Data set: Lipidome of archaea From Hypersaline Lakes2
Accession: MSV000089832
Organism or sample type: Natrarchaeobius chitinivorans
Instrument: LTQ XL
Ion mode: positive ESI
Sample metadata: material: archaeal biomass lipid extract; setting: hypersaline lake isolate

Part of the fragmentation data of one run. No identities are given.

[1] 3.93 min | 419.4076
m/z  Height
128.1618  5.4
139.1231  3.1
149.1060  46.9
150.1257  2.8
167.1016  3.9
272.9345  1.1
274.2989  12.1
274.9948  100.0
276.1024  14.0
293.2217  50.7
294.3079  5.8
361.2948  1.5
381.4246  2.7
383.3726  1.4
399.4891  8.4
401.4612  19.2
402.4675  5.2
403.3765  2.0
417.4111  1.1

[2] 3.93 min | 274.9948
m/z  Height
57.0505  2.3
85.1186  41.0
127.1264  100.0
149.1303  73.2
150.1598  1.7

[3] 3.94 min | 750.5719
m/z  Height
187.2346  2.3
227.1950  1.4
251.2155  1.6
283.2974  5.8
311.3055  1.7
327.3932  1.5
339.3194  1.5
497.5775  1.4
529.7024  1.6
541.4985  1.5
565.5397  2.2
633.6188  2.4
713.6399  1.5
715.5976  100.0
716.6572  32.5
730.7494  3.1
731.7142  8.3
732.6290  8.8
733.6067  16.7
734.6364  3.5
747.6722  3.8
748.6155  1.8

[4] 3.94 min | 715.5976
m/z  Height
187.1707  67.5
211.1744  57.4
227.2009  59.1
229.1861  43.3
253.1590  50.2
265.3013  58.4
291.1941  43.7
401.4366  40.2
427.4783  40.6
497.4577  35.6
523.3878  38.6
529.5822  53.1
541.5309  49.0
565.4341  52.9
579.5715  38.7
591.6312  50.5
605.5839  36.8
631.5056  36.3
633.7342  100.0
659.5197  38.5
697.7289  88.6
700.7366  52.7

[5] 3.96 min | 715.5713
m/z  Height
187.1325  66.9
225.2447  74.7
227.2803  90.6
265.1613  33.0
317.3758  100.0
339.3849  31.6
359.3589  63.8
441.4921  30.3
455.5150  32.9
497.5604  33.3
523.3689  32.6
529.5191  60.7
537.2806  30.2
541.6354  50.7
551.5959  46.9
565.4627  35.5
579.6010  29.3
591.5421  56.9
633.5680  52.1
659.6333  35.6
697.4423  88.9
698.5878  31.0

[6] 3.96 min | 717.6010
m/z  Height
187.1416  33.6
225.2579  44.3
227.1649  58.3
255.2814  17.6
265.2140  18.6
317.1964  69.8
318.2575  16.9
359.1918  54.6
497.5049  21.1
523.4886  27.4
529.5722  26.5
541.5942  19.8
565.5663  24.9
579.5152  19.5
591.5054  26.7
633.6041  31.4
634.5478  18.7
635.6330  18.9
697.8691  27.5
698.9865  26.2
699.8306  23.9
715.5966  100.0

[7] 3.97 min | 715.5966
m/z  Height
187.1237  85.6
213.0492  32.7
239.0902  20.9
252.1789  38.7
265.3279  95.3
301.2965  31.1
309.7016  28.6
387.7899  48.6
394.4824  33.0
429.4164  25.6
473.2615  36.0
499.5286  25.0
517.5983  22.7
529.6393  29.4
541.7968  44.4
565.6628  55.1
579.3469  88.0
605.7104  100.0
631.4000  80.1
635.7084  33.8
673.8026  55.0
697.7801  25.0

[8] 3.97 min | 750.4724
m/z  Height
187.1950  2.3
225.2635  1.6
227.2206  1.6
241.2097  2.4
251.2838  2.1
283.2563  6.1
293.2762  1.8
339.3527  1.6
529.5863  1.7
565.6282  1.7
633.5872  2.3
713.5748  2.4
715.5504  100.0
716.5955  29.5
729.5170  2.0
730.8317  3.9
731.7278  8.1
732.6332  10.2
733.6849  17.9
734.7484  2.5
747.7233  6.8
748.7510  1.7

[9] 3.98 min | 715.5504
m/z  Height
187.2149  58.8
225.0905  33.5
227.1911  66.7
273.2489  43.4
291.3369  43.0
307.2984  28.1
321.3416  25.0
429.4564  31.0
495.4500  26.4
497.3908  30.6
523.5461  45.1
529.6785  31.7
537.4103  29.4
541.6184  62.7
563.5373  44.7
565.4178  76.6
577.5329  27.4
579.6323  36.1
591.6144  63.3
633.6140  100.0
697.6939  83.7
700.6845  36.7

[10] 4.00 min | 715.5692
m/z  Height
187.1185  43.8
225.1770  43.2
227.1193  47.5
279.2315  25.1
317.2641  100.0
319.3611  21.8
359.3973  71.1
441.4295  21.2
455.3376  20.6
497.3637  34.6
523.3867  39.6
529.5906  37.8
541.5741  30.0
551.6428  23.8
565.4952  30.2
591.5977  39.7
605.6336  18.5
633.6294  39.1
659.6602  20.6
697.0118  20.7
697.6754  36.6
698.6010  28.4

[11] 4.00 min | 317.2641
m/z  Height
147.0701  44.3
159.1038  41.3
205.2503  14.6
276.3118  100.0

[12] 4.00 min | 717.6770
m/z  Height
187.1410  33.8
225.1908  37.9
227.1394  45.0
255.2238  20.9
279.2603  21.7
317.2043  100.0
318.2932  26.9
319.3132  19.8
359.2258  76.4
497.4807  19.7
509.6005  18.5
523.4233  25.3
529.5957  18.9
565.6125  27.1
591.5637  28.3
633.5818  26.1
634.6894  19.0
635.6033  19.4
697.6439  22.4
698.6810  19.9
699.5735  18.4
715.5958  89.4

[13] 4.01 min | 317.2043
m/z  Height
81.1948  9.7
83.2399  3.0
109.2055  17.1
149.2038  21.6
159.3143  6.7
163.4199  29.3
197.4084  15.1
209.1854  13.8
211.2780  12.0
223.3345  30.6
237.2594  100.0
276.2301  9.6

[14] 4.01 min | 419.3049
m/z  Height
121.0924  19.7
127.0833  71.2
139.1364  5.0
149.1243  41.4
150.0819  2.2
151.1873  1.8
161.1680  1.7
167.0817  4.3
274.0892  12.4
275.0114  100.0
276.1028  10.8
293.2581  39.6
294.2524  5.6
341.3010  2.0
381.3586  10.2
382.3576  6.0
383.4534  3.6
399.4365  33.8
401.4185  23.4
402.3748  7.7
403.3738  8.4
417.4729  3.7

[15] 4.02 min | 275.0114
m/z  Height
69.0367  1.1
127.1013  100.0
149.0520  68.1
150.0658  2.0

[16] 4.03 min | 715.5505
m/z  Height
187.1152  30.6
225.1986  37.9
227.1459  56.3
279.3014  29.6
307.3026  20.0
317.2751  100.0
319.2881  22.4
339.4168  23.0
359.2696  71.2
441.4247  28.3
455.3036  27.3
497.4622  25.1
523.5371  30.7
529.6302  32.6
541.4955  24.8
551.6035  29.0
565.5934  27.9
591.3896  41.3
605.5737  22.7
633.4951  48.1
635.6810  20.6
697.6865  40.0

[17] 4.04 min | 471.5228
m/z  Height
103.1126  1.2
105.1402  8.0
121.0695  100.0
123.1241  7.2
309.2892  5.7
427.4975  5.2
453.4797  1.4
469.4223  31.3

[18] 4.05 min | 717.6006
m/z  Height
187.1308  25.6
225.1866  31.8
227.2020  36.4
265.2781  13.7
279.2040  21.6
317.2282  100.0
318.2749  21.4
319.3349  15.9
321.3609  14.8
359.2521  72.3
360.3513  17.1
497.4540  23.5
523.4654  22.6
529.4894  16.9
565.5086  18.4
579.5448  14.4
591.7568  18.0
633.6044  21.2
635.6254  18.1
697.6400  21.9
699.5964  20.6
715.7176  75.6

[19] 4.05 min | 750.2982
m/z  Height
225.1276  2.0
227.2298  2.5
241.1648  2.3
265.2623  2.4
283.3517  5.7
497.5289  2.0
529.4689  2.5
541.4172  2.7
565.4312  2.4
633.6787  2.3
713.6677  6.7
715.1005  13.0
715.7082  100.0
716.6085  22.5
729.9519  7.9
730.8914  6.6
731.6036  17.2
732.5715  18.7
733.6199  19.8
734.6590  4.2
747.6968  15.9
748.7361  5.4

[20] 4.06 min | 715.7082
m/z  Height
187.1202  81.9
211.2406  50.1
225.1927  76.6
227.2706  86.2
265.1563  72.6
291.1258  40.0
443.3511  58.3
509.5362  45.0
523.5054  46.2
529.5505  51.2
541.4997  77.7
563.4938  82.0
565.5830  60.1
579.6249  58.8
591.4902  56.8
605.5443  44.9
631.6535  43.1
633.4943  98.8
659.4749  52.5
697.5413  100.0
698.5809  39.1
713.7045  46.9

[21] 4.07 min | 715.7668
m/z  Height
187.0752  29.3
225.1512  34.5
227.2478  40.6
279.2769  19.3
317.3393  100.0
359.2089  63.9
441.3968  28.4
455.3998  19.7
469.4680  21.1
497.5470  17.7
511.2872  18.2
523.5174  21.8
529.5232  22.4
541.5382  20.8
551.6091  27.1
565.5776  23.0
591.5842  24.9
633.6302  36.2
635.6690  17.6
659.5667  17.3
697.7484  26.9
698.6806  17.4

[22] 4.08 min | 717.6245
m/z  Height
225.1004  35.7
227.1404  42.3
279.2130  22.7
317.2236  100.0
319.3693  16.5
321.2885  16.6
359.2443  74.6
360.3252  21.1
443.4507  16.7
497.4258  16.9
529.6063  15.3
565.5640  16.1
579.5485  15.6
591.5724  27.8
605.6444  17.7
607.5170  18.4
633.4220  24.7
635.5656  20.2
697.5887  19.1
698.5162  22.1
699.6011  16.1
715.6675  68.7

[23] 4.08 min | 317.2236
m/z  Height
81.0934  18.1
123.1370  8.8
159.0810  5.7
164.1964  8.5
175.1992  7.8
211.2257  36.2
223.2733  6.3
225.1339  8.7
233.2800  13.0
235.2573  23.8
237.1931  100.0
238.0295  21.3
260.2457  9.1
263.2031  7.3
273.3184  7.5
275.0607  6.3

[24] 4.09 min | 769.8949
m/z  Height
383.2908  3.8
384.3879  2.1
385.4585  10.5
386.4471  1.3
419.4411  4.2
471.5554  100.0
472.5215  28.3
489.5383  3.0
490.5155  1.2
714.7020  1.6
715.6812  2.2
716.7442  1.1
732.6677  6.5
733.6956  8.9
734.6983  3.7
735.7560  1.5
749.4734  2.5
750.5906  6.6
751.6141  9.3
752.6024  5.6
753.7662  1.5
767.7398  2.7

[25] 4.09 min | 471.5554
m/z  Height
113.1070  7.0
121.0889  100.0
122.1367  3.3
225.1648  4.0
240.8794  3.9
275.3455  4.7
453.1081  33.1
469.3967  66.7

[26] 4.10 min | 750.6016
m/z  Height
187.1837  3.3
225.1800  2.2
227.2387  2.9
241.2909  2.1
251.2486  2.4
265.3048  2.4
311.3349  3.1
541.6719  3.3
591.6008  2.5
633.6083  3.4
713.6229  7.5
715.0799  12.3
715.7028  100.0
716.7447  31.6
729.6357  5.2
730.8336  10.0
731.7050  22.3
732.5524  23.6
733.6148  30.0
734.5895  4.3
747.6933  16.4
748.7066  11.5

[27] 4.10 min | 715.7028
m/z  Height
187.1303  58.7
215.2217  21.8
227.2265  35.2
375.2963  24.3
427.4155  32.0
469.4955  24.1
523.5354  26.9
529.6765  37.5
541.6381  58.9
563.6367  54.6
565.6398  51.3
591.5958  58.1
605.6723  26.1
633.5519  62.4
634.6725  25.8
646.4713  38.2
659.6585  43.1
677.7432  36.0
697.6505  100.0
700.5145  23.3
713.5580  30.1
715.7000  56.1

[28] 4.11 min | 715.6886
m/z  Height
187.0794  28.6
225.2140  36.3
227.2193  45.1
279.2947  24.2
317.2522  100.0
319.2558  18.2
359.2471  79.2
441.4616  35.3
455.5265  21.1
495.5182  17.5
497.5574  24.5
523.4924  24.5
529.6224  18.2
541.4897  25.0
551.6227  36.4
565.5620  28.8
591.5013  31.3
605.4826  18.5
619.5471  17.5
633.5628  29.9
697.6868  34.4
713.6949  24.0

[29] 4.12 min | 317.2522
m/z  Height
94.9902  24.2
237.1547  100.0
238.2905  11.0
247.2632  8.1
299.1708  27.7

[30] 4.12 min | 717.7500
m/z  Height
225.1869  32.4
227.2034  39.9
279.2859  19.3
307.2852  13.0
317.2640  100.0
318.3201  22.1
319.2440  20.6
321.3173  14.9
359.3386  66.7
360.3569  16.9
455.4256  18.2
497.4350  18.0
523.5303  21.0
565.5517  18.6
579.5845  19.5
591.6542  20.4
605.5771  15.4
633.6391  21.6
634.5991  13.5
697.6845  19.3
699.6135  21.8
715.6754  86.4

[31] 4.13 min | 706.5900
m/z  Height
438.4165  31.0
477.4458  23.6
479.5241  32.2
480.4753  40.5
481.5089  25.3
559.5600  94.2
560.5391  70.4
561.4628  33.8
612.4968  83.8
613.5663  72.0
614.6332  100.0
628.4916  75.2
629.7092  57.8
630.6069  58.6
646.5659  57.6
647.5405  58.8
648.7139  41.8
668.9653  25.8
669.8603  38.8
687.6270  43.2
688.6472  45.9
689.6664  31.0

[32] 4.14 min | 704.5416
m/z  Height
223.1593  18.9
371.3141  20.3
372.2564  14.5
445.1537  44.5
446.1882  32.4
447.2767  17.1
479.5112  18.1
480.5045  20.4
559.5698  100.0
588.6508  15.4
599.5143  18.1
612.4899  89.8
613.4996  16.6
617.6131  16.9
628.5478  60.6
646.5671  44.4
666.9008  50.2
667.9758  57.4
669.0471  31.1
685.5291  32.3
686.5750  32.0
687.5511  27.0

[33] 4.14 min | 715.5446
m/z  Height
187.1475  27.8
225.1606  53.2
227.0851  44.9
279.2814  22.3
317.2433  100.0
319.3534  19.3
359.2792  87.7
441.3961  29.1
497.5280  16.4
523.4792  31.2
529.5976  34.1
541.5771  26.5
551.6371  37.5
565.7112  25.5
579.5947  24.7
591.6344  32.3
605.6236  18.6
619.5292  18.7
633.6640  39.8
635.5748  19.3
659.5729  20.4
697.6636  39.8

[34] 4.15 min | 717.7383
m/z  Height
187.1957  33.9
225.1362  45.6
227.1730  46.5
279.2837  22.4
317.3074  100.0
359.3065  72.1
360.3436  17.0
455.3702  20.2
497.4849  18.8
523.3562  19.7
529.5533  23.4
541.6977  21.4
565.5787  20.6
579.4975  16.8
591.4332  32.3
605.3424  17.8
633.5739  25.6
635.5771  17.5
697.6151  22.4
698.6951  21.5
699.6905  17.4
715.6407  97.3

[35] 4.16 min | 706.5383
m/z  Height
437.4229  25.0
438.4459  27.1
479.4960  32.5
480.4776  41.0
481.4713  29.9
559.4410  97.7
560.5433  53.8
561.5850  31.3
612.5105  100.0
613.5712  59.7
614.5239  95.0
628.5324  71.8
629.5743  60.1
630.6152  57.1
646.5763  68.4
647.5818  44.9
648.6879  34.6
668.8788  28.9
669.8330  37.4
687.5629  45.4
688.6287  44.7
689.6183  29.3

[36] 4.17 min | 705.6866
m/z  Height
283.3053  34.9
437.4086  17.3
477.4382  18.0
480.4378  32.3
559.4330  100.0
560.5330  59.1
588.4832  19.7
612.5392  87.8
613.5931  42.5
614.6453  17.8
617.4667  22.2
627.8370  18.3
628.6377  63.2
629.5767  38.7
646.6551  58.1
647.5989  36.5
667.7567  21.1
668.8203  40.5
669.8704  32.8
686.6867  20.7
687.5551  34.8
703.7495  22.9

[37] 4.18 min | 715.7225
m/z  Height
187.2150  42.7
225.1121  46.9
227.1500  61.2
279.2939  23.2
317.2006  100.0
319.2498  23.8
359.2533  75.3
441.4202  33.7
455.4213  24.2
497.4176  22.2
523.5501  24.6
529.6232  37.1
541.5116  23.9
551.6035  44.5
565.3908  35.3
577.4800  23.5
591.5477  34.7
605.6118  24.4
633.5296  46.4
635.7053  23.9
697.6520  51.1
713.5776  22.4

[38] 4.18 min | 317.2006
m/z  Height
95.0715  8.4
209.1858  13.1
211.0168  15.4
223.1465  49.0
237.1753  100.0
301.3084  9.9

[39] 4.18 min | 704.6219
m/z  Height
223.2326  27.1
355.2915  18.5
371.2693  24.5
430.2834  16.4
445.1634  40.6
446.2179  28.2
447.2399  21.1
479.5132  15.5
480.5185  17.6
519.2803  16.7
559.5368  94.0
588.4330  18.1
612.5197  100.0
613.6110  16.5
617.3058  24.7
628.6488  55.2
646.5244  48.9
666.9086  47.0
667.8592  49.1
668.9204  49.1
685.5804  28.0
686.5329  19.9

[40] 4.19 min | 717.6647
m/z  Height
187.1354  28.7
225.1552  37.1
227.2462  51.1
265.3119  14.2
317.2544  69.5
318.2173  23.4
319.3871  19.7
359.2540  52.8
497.3900  16.2
523.5545  18.3
529.6488  21.1
530.7410  14.3
541.5320  22.3
565.5362  22.1
579.5873  16.2
591.5521  19.3
605.4734  15.3
633.5875  20.9
634.7015  20.6
635.6620  13.7
697.7066  17.9
715.7319  100.0

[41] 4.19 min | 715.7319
m/z  Height
161.1588  26.0
170.9672  42.4
185.0710  30.5
187.1660  36.3
265.2520  20.6
267.2162  43.2
279.3322  23.5
293.0655  24.5
297.3568  100.0
353.4237  88.4
392.4169  38.1
401.6943  43.4
407.7848  78.3
431.5149  25.5
457.5588  23.0
473.7132  54.2
529.5632  80.6
541.6473  71.5
549.4284  92.9
591.7392  34.2
659.9827  53.0
697.8831  29.8

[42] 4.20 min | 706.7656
m/z  Height
283.3537  40.1
287.1725  23.2
477.4272  23.8
480.4710  37.7
481.4405  25.4
559.5013  92.3
560.5614  65.5
561.5629  25.2
612.5054  92.4
613.5581  59.5
614.5306  100.0
628.5629  66.5
629.5530  56.1
630.5709  51.5
646.5818  56.0
647.5180  53.2
648.5945  36.1
669.8576  28.7
670.6761  28.2
687.5831  41.6
688.7010  53.3
689.6790  29.7

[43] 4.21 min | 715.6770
m/z  Height
187.2336  44.6
225.1843  70.7
227.1928  84.9
307.1483  21.7
317.3170  100.0
359.3188  50.3
387.3780  19.9
441.4472  28.6
497.4478  29.4
523.4257  30.7
529.5445  41.0
541.5804  36.8
551.5257  40.0
565.5707  25.1
579.5242  27.2
591.4890  30.6
605.3669  23.4
619.4872  21.3
633.5453  53.9
659.5872  31.3
697.5673  31.1
715.6743  24.3

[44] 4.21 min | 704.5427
m/z  Height
223.1199  19.6
297.1116  17.4
314.9404  21.3
371.1832  21.1
372.2460  17.9
429.1823  16.2
445.1056  55.1
446.1133  35.1
447.1441  25.5
480.4950  19.1
519.4382  15.7
559.4623  100.0
612.5040  81.3
628.5189  53.5
629.6215  17.6
646.5910  41.0
666.9055  54.7
667.8646  57.3
668.9703  47.6
684.5961  15.7
685.4983  26.1
686.5786  17.8

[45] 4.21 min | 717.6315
m/z  Height
187.1492  48.7
225.2719  51.3
227.1414  56.8
228.2693  17.1
279.2600  18.7
317.2649  71.7
318.2196  16.5
359.2909  48.1
455.3897  17.2
523.5684  20.7
529.5266  29.6
541.5137  17.5
543.5421  16.2
565.6458  26.8
579.5875  18.6
591.5185  26.7
592.6371  17.4
633.6057  25.6
634.5892  17.4
697.7667  21.0
699.7032  20.1
715.6132  100.0

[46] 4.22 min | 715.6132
m/z  Height
231.2941  33.5
255.0016  24.3
263.3302  28.7
323.3577  59.2
337.3304  49.3
425.4674  26.6
430.6662  29.6
441.0542  100.0
445.3266  82.1
463.5401  25.2
489.3755  31.9
516.2267  60.3
527.6231  36.2
529.6764  49.3
536.6386  22.8
541.6041  33.7
553.6671  77.1
563.6616  36.1
593.3021  24.4
619.5400  46.7
633.6487  82.8
635.5634  39.5

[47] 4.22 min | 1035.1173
m/z  Height
233.0973  50.6
241.7352  15.3
291.1348  55.2
349.0447  38.3
350.0810  19.6
407.2701  35.8
465.2419  29.3
540.4875  15.5
556.5594  15.5
619.2208  24.5
656.6666  24.6
657.6013  16.2
714.6623  39.7
716.4800  20.2
772.5983  25.8
774.5943  23.5
830.7210  21.5
832.8282  20.3
888.6994  39.1
890.7355  18.4
946.6755  20.4
1032.6573  100.0

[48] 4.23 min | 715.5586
m/z  Height
187.1780  69.8
225.1961  82.6
227.0900  100.0
317.3275  99.1
319.2715  33.7
339.3725  31.2
359.2667  59.3
395.3241  30.2
441.4597  51.6
523.5031  37.3
529.5482  68.8
541.5729  64.4
551.5977  43.4
565.5555  57.4
579.5137  38.1
591.5859  52.6
605.6649  38.9
633.7103  66.0
646.6561  30.8
659.6219  40.8
697.7099  51.9
698.7174  32.7

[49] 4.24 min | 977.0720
m/z  Height
233.1252  62.9
270.7125  20.7
291.3279  56.0
299.6849  23.3
328.7028  26.7
406.7482  25.8
407.4502  40.5
465.5192  30.8
473.9611  25.6
523.1180  21.8
540.5435  26.0
598.6559  23.2
619.1037  28.3
656.3276  30.5
672.8116  21.6
714.7200  32.9
730.6262  21.9
772.6674  38.1
830.7562  35.1
888.7678  22.4
946.7099  28.7
974.7564  100.0

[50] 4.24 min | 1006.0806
m/z  Height
233.1154  73.1
241.7691  21.1
291.1232  46.0
299.7999  19.3
349.1062  24.4
407.0388  23.6
465.3582  33.8
482.5161  23.0
582.2520  18.4
598.7183  26.6
658.4171  22.9
714.5225  37.0
716.6217  23.9
772.8022  35.9
774.6721  27.8
830.6863  22.6
832.7053  22.4
888.7449  18.3
890.9976  25.6
987.6475  26.3
1003.6145  100.0
1004.5211  60.4

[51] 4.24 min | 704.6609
m/z  Height
223.2146  25.7
281.1391  20.7
297.0897  20.7
315.0406  22.2
371.2358  26.0
372.3654  18.3
445.0767  56.7
446.0936  39.7
447.1871  22.0
479.4034  19.1
480.4474  22.9
559.5360  96.9
588.6500  17.6
612.4083  100.0
613.5591  19.2
628.6238  55.3
646.4789  42.7
666.9850  49.8
668.0137  67.2
669.0977  54.9
685.6507  18.4
686.8128  26.7

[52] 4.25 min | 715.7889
m/z  Height
187.2056  64.8
225.2618  78.2
227.1836  100.0
255.2172  24.2
271.3270  29.0
317.2723  69.6
359.2303  45.6
387.3918  23.8
455.4025  29.2
523.4773  34.7
529.5836  58.0
541.5807  51.5
551.4443  29.4
565.4527  28.9
579.5552  27.9
591.6505  42.7
605.5710  24.9
633.5549  53.4
634.6185  24.0
659.5692  32.3
697.6876  40.0
698.6599  25.8

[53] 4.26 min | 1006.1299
m/z  Height
233.2241  100.0
262.0900  51.6
291.3428  87.5
328.7239  43.8
349.0763  58.2
357.8276  38.3
407.2518  80.2
444.8337  39.9
465.1780  48.2
482.3593  37.8
540.3441  44.0
541.6938  40.1
619.3796  46.3
656.4834  62.2
658.6773  35.5
714.7537  41.8
772.5309  67.1
830.7328  40.1
890.7070  36.9
987.5883  49.4
989.5298  37.2
1003.6499  97.2

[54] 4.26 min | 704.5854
m/z  Height
223.0858  39.6
297.1968  20.5
315.2661  27.5
371.1575  24.6
372.2215  25.0
430.2821  23.5
445.0500  75.0
446.1353  53.7
447.1250  32.6
480.5239  32.8
559.5046  100.0
588.6395  24.6
612.4955  89.4
628.4917  79.4
646.0650  25.8
646.6797  41.7
666.8112  72.7
667.8662  97.0
668.9460  67.3
669.9547  21.5
685.4221  32.2
686.6284  34.4

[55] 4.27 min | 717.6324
m/z  Height
187.1917  38.8
225.1736  45.6
227.2701  62.3
317.3914  43.1
359.3417  29.5
387.3460  13.6
497.5879  15.8
523.5325  22.3
529.5196  33.5
537.3788  16.8
541.5537  24.9
542.5641  14.6
565.5514  24.2
577.5140  16.9
579.4855  16.1
591.4828  29.4
605.4727  19.6
633.5312  21.1
697.6780  19.8
698.6563  13.2
699.6225  16.0
715.6896  100.0

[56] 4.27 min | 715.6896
m/z  Height
159.0706  65.0
171.1915  67.1
197.0190  52.1
208.0669  77.3
211.0667  46.5
267.0944  87.1
309.3803  61.6
363.4167  40.1
435.7530  63.7
453.5074  26.8
459.4599  18.6
547.4974  20.2
551.3890  26.9
563.2358  83.4
578.5164  25.3
579.5845  47.2
589.3707  43.7
603.7223  32.0
621.8120  57.6
635.9155  20.2
659.6043  100.0
697.6503  57.6

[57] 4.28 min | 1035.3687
m/z  Height
233.1263  65.3
291.2424  100.0
349.3923  45.2
407.2206  90.7
415.7698  40.6
465.5447  48.6
473.9327  42.6
540.5381  39.5
598.5303  38.7
619.2436  37.5
656.3696  49.7
672.6708  36.6
714.7020  41.1
716.6659  36.8
772.5811  50.6
773.4880  37.8
774.6248  41.3
832.6583  38.1
906.7144  46.8
946.7780  49.2
1004.7510  40.1
1033.0603  95.1

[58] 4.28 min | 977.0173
m/z  Height
233.1094  83.3
291.1609  100.0
328.8704  34.3
386.9779  30.7
407.2815  55.3
444.6876  33.3
465.1484  39.3
532.0270  31.3
540.3666  45.8
656.4599  48.2
672.6602  31.1
714.6247  48.1
716.6593  34.8
772.5766  48.5
774.6260  38.0
830.6757  52.8
832.7422  35.9
888.7275  42.5
890.6555  32.1
946.6838  37.4
974.2618  36.0
974.8896  67.5

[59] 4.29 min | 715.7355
m/z  Height
187.1978  78.9
225.1342  91.3
227.2282  100.0
253.2165  31.4
317.3182  67.2
349.1869  30.3
359.3960  59.2
441.4007  30.4
455.4778  37.0
523.5364  39.6
529.6279  67.6
537.5637  29.7
541.6263  59.4
551.5993  35.2
565.3961  48.7
579.4890  30.5
591.4551  49.3
605.5551  32.2
619.4928  29.9
633.5208  85.6
659.6140  34.2
697.6612  51.5

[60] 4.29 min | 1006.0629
m/z  Height
233.2269  100.0
262.1843  36.5
270.7468  38.3
349.1314  67.4
357.7926  41.2
407.2560  61.0
444.9924  39.3
465.1424  66.7
590.2374  35.1
598.4694  52.3
656.5980  42.3
658.2643  35.7
714.5878  35.4
716.6093  37.1
772.5383  49.1
830.6750  58.3
832.5931  51.3
888.7366  36.5
987.4607  35.7
988.5665  45.8
989.6762  42.5
1003.5505  67.6

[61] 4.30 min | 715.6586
m/z  Height
187.2343  47.9
225.1386  80.2
227.1775  100.0
317.2079  62.4
359.3285  39.9
455.3853  27.2
511.4032  24.0
523.3721  33.3
529.5773  65.6
541.5910  50.6
551.5318  30.5
565.3802  33.8
577.5783  23.7
578.7496  23.4
579.5474  22.9
591.6563  36.7
605.5822  34.4
619.4968  26.1
633.6865  46.2
659.6061  32.7
697.6078  45.2
713.6758  22.7

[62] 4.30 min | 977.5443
m/z  Height
233.2337  95.0
261.9716  44.3
291.0170  100.0
349.0027  44.5
357.8441  33.6
406.8782  45.6
445.0192  38.7
465.4028  57.4
482.4231  45.0
523.4799  57.0
532.1765  34.9
590.0181  35.1
598.5574  36.5
656.5005  43.2
714.5432  44.8
716.6612  46.8
772.6753  44.1
774.7012  34.5
830.6569  62.5
832.6381  37.6
888.7515  44.3
975.0823  33.7

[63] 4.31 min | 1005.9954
m/z  Height
233.1322  100.0
270.6995  35.9
349.2377  49.4
407.4167  32.2
473.7546  26.2
482.5307  29.9
540.5449  25.3
561.0198  40.5
581.3675  27.0
598.6845  27.5
656.5226  42.3
658.5790  33.8
672.5504  23.4
716.7603  30.5
772.6138  32.7
830.6131  51.2
832.8134  35.7
888.6785  27.1
889.6846  23.6
946.9224  33.8
987.5935  29.0
1003.4029  59.7
